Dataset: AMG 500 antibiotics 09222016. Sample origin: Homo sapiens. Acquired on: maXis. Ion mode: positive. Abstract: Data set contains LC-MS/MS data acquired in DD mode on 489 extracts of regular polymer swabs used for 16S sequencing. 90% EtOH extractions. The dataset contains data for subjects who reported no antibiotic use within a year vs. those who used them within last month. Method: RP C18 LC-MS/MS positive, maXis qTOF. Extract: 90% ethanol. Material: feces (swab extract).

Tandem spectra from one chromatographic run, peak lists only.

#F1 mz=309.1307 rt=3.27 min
95.0857; 52
100.0759; 77
107.0848; 50
109.1000; 48
117.0691; 100
120.0570; 96
131.0915; 97
137.1289; 67
155.0639; 42
159.1025; 42
167.1023; 47
180.1349; 58
191.1042; 77
194.0783; 48
251.1300; 50
252.1023; 52
291.2041; 48
307.2171; 65

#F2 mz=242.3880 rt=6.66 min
81.1060; 56
200.1352; 63
223.2670; 100

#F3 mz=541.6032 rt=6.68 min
81.1051; 1
87.0816; 1
89.0984; 9
102.1132; 1
117.1412; 1
121.1543; 1
133.1426; 8
146.1605; 1
155.1687; 1
161.2012; 1
177.1877; 4
200.2569; 1
369.3827; 1
397.4351; 1
398.4252; 1
539.5816; 3
540.0787; 1
541.6049; 100

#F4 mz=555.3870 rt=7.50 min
227.2000; 2
311.3000; 1
555.3877; 100

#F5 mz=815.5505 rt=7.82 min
95.0877; 1
227.2002; 17
228.2043; 3
353.3428; 1
453.4418; 4
454.4624; 2
501.3052; 2
513.4758; 2
531.3559; 1
561.3242; 2
589.3577; 14
590.3636; 2
617.3792; 2
633.5151; 1
811.5970; 3
812.5977; 2
813.5753; 3
815.5508; 100

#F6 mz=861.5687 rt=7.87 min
119.0852; 5
169.0897; 3
171.1377; 30
177.0881; 3
197.0818; 12
199.1691; 4
227.2017; 54
255.2295; 5
283.2632; 60
297.2795; 3
311.2974; 6
485.3036; 3
501.3097; 3
701.4498; 6
717.4436; 12
718.4312; 3
859.5775; 24
861.5717; 100

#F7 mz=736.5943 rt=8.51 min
227.2006; 100
228.2040; 14
255.2324; 95
256.2355; 17
736.5945; 30

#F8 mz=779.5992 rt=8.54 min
171.1374; 10
199.1692; 7
227.2005; 100
228.2037; 17
255.2316; 92
256.2343; 18
283.2632; 6
311.2945; 8

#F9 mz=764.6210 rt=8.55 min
171.1377; 41
199.1686; 9
227.2002; 86
228.2030; 15
255.2316; 100
256.2355; 15
283.2633; 8
311.2948; 29
312.2986; 7
764.6246; 62

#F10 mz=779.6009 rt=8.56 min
171.1384; 6
199.1693; 10
227.2004; 99
228.2047; 15
255.2317; 100
256.2348; 14
283.2634; 9
311.2929; 7

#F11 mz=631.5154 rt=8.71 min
227.2003; 98
228.2035; 12
255.2317; 100
256.2352; 13

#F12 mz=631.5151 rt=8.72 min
227.2004; 94
228.2040; 13
255.2319; 100
256.2353; 14
